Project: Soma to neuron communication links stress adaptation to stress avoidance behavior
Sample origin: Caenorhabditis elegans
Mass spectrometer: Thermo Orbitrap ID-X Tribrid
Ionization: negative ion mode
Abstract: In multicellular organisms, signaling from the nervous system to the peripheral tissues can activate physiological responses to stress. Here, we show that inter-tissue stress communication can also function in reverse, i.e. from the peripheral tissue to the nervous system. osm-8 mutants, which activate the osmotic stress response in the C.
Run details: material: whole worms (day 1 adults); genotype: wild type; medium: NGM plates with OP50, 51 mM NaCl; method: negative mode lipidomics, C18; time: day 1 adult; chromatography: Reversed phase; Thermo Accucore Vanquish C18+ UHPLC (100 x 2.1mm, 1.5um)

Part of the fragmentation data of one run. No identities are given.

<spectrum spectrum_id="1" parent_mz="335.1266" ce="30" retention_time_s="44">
<peak_mz>59.0140 171.0282 280.6065 126.4016 183.6512 68.2355 165.2040 54.1906 68.5154</peak_mz>
<rel_int>100 61 56 54 53 51 50 49 48</rel_int>
</spectrum>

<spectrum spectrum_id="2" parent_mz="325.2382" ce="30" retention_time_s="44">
<peak_mz>59.0140 134.0482 325.2371 177.0969 218.1779 95.0636 125.8292</peak_mz>
<rel_int>100 62 53 35 34 34 31</rel_int>
</spectrum>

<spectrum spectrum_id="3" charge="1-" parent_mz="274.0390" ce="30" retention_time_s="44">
<peak_mz>59.0139 274.0405 94.8966 86.0343 116.0141</peak_mz>
<rel_int>100 57 25 24 24</rel_int>
</spectrum>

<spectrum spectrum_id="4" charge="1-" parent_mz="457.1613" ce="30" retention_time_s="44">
<peak_mz>136.0403 59.0138 223.3869 85.3808 105.7144 73.0972</peak_mz>
<rel_int>100 40 6 5 5 5</rel_int>
</spectrum>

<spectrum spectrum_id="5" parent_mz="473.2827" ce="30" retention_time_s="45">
<peak_mz>59.0138 473.2824</peak_mz>
<rel_int>100 5</rel_int>
</spectrum>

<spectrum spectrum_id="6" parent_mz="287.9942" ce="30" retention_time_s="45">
<peak_mz>59.0139 76.9960 194.9179</peak_mz>
<rel_int>100 15 13</rel_int>
</spectrum>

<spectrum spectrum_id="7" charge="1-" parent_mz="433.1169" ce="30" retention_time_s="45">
<peak_mz>59.0138 112.9859 351.2041 99.0455 229.7835 51.9512 373.0052 217.1335 89.0995 230.8496</peak_mz>
<rel_int>100 93 56 39 37 34 33 33 33 33</rel_int>
</spectrum>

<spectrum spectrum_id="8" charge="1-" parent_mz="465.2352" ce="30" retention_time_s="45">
<peak_mz>465.2296 333.1950 141.0385 422.7841</peak_mz>
<rel_int>100 22 18 17</rel_int>
</spectrum>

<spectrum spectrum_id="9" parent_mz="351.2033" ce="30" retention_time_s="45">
<peak_mz>351.2037 59.0138 181.5874 97.8224 94.3928 145.3905 100.4662</peak_mz>
<rel_int>100 10 8 7 7 7 7</rel_int>
</spectrum>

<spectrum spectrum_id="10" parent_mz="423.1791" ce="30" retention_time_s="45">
<peak_mz>152.4285 61.8976 92.0317 54.9247 78.3780 80.6434 56.1651</peak_mz>
<rel_int>100 100 96 91 88 85 79</rel_int>
</spectrum>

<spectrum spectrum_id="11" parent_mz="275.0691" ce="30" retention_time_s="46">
<peak_mz>59.0138 215.1412 166.8436 169.1007 157.0487</peak_mz>
<rel_int>100 62 22 20 18</rel_int>
</spectrum>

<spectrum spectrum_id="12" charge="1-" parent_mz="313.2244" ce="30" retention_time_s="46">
<peak_mz>295.2151 59.0138 221.0180</peak_mz>
<rel_int>100 98 21</rel_int>
</spectrum>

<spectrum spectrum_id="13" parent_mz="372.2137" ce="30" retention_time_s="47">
<peak_mz>59.0138 357.0133 340.1898 95.8899 77.9259</peak_mz>
<rel_int>100 61 56 34 32</rel_int>
</spectrum>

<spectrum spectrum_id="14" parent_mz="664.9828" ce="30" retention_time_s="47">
<peak_mz>99.0093 141.0174 535.6999 117.0226</peak_mz>
<rel_int>100 66 47 47</rel_int>
</spectrum>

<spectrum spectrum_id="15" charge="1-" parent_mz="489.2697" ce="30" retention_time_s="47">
<peak_mz>59.0141 113.0609 61.9886 323.7615</peak_mz>
<rel_int>100 46 46 40</rel_int>
</spectrum>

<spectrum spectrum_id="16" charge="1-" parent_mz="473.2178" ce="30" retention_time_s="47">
<peak_mz>59.0139</peak_mz>
<rel_int>100</rel_int>
</spectrum>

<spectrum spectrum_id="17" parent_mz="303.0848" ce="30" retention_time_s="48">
<peak_mz>59.0138 284.9743 221.0838 87.0092</peak_mz>
<rel_int>100 19 19 15</rel_int>
</spectrum>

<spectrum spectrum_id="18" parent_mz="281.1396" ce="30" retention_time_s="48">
<peak_mz>59.0138 160.1319 107.0275 90.9390</peak_mz>
<rel_int>100 37 31 30</rel_int>
</spectrum>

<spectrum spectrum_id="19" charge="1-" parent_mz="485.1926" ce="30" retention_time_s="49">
<peak_mz>164.0716 59.0138 120.8294 274.5478 76.1601 57.9014 88.4217 78.2408</peak_mz>
<rel_int>100 27 5 5 5 4 4 4</rel_int>
</spectrum>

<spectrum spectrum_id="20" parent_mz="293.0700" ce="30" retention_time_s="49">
<peak_mz>293.0701 193.1590 236.1065 59.0138 221.1557 152.0485 143.8690 76.9810 276.0909</peak_mz>
<rel_int>100 25 17 14 13 13 12 12 11</rel_int>
</spectrum>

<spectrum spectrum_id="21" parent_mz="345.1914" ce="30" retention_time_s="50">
<peak_mz>59.0139 139.0762 207.0558</peak_mz>
<rel_int>100 9 9</rel_int>
</spectrum>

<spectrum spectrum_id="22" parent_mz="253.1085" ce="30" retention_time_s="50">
<peak_mz>209.1543 171.1044 59.0141</peak_mz>
<rel_int>100 22 18</rel_int>
</spectrum>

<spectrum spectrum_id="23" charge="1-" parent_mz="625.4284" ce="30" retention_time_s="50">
<peak_mz>625.4287 594.3936 535.2891 100.0963 85.0509</peak_mz>
<rel_int>100 10 8 7 7</rel_int>
</spectrum>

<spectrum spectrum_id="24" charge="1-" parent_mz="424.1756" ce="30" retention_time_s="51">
<peak_mz>61.9882</peak_mz>
<rel_int>100</rel_int>
</spectrum>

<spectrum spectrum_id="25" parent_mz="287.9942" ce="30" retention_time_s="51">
<peak_mz>59.0138 227.9741 139.8868</peak_mz>
<rel_int>100 13 7</rel_int>
</spectrum>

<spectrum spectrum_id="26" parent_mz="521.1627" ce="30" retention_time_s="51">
<peak_mz>100.9331 158.9756 159.0668 173.8331 315.8753 71.8915</peak_mz>
<rel_int>100 87 29 17 15 12</rel_int>
</spectrum>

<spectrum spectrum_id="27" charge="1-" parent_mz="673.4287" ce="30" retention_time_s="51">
<peak_mz>673.4312 299.2097 337.7255 220.9274 358.0852 242.1354</peak_mz>
<rel_int>100 10 7 6 6 6</rel_int>
</spectrum>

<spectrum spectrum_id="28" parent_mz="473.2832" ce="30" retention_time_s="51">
<peak_mz>59.0138 473.2819</peak_mz>
<rel_int>100 6</rel_int>
</spectrum>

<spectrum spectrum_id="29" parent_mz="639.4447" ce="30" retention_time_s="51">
<peak_mz>639.4444 363.0525 299.2103 216.7636 167.0263</peak_mz>
<rel_int>100 9 8 7 7</rel_int>
</spectrum>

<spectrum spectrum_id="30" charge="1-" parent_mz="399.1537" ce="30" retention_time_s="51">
<peak_mz>59.0139 277.1263 196.2825</peak_mz>
<rel_int>100 44 24</rel_int>
</spectrum>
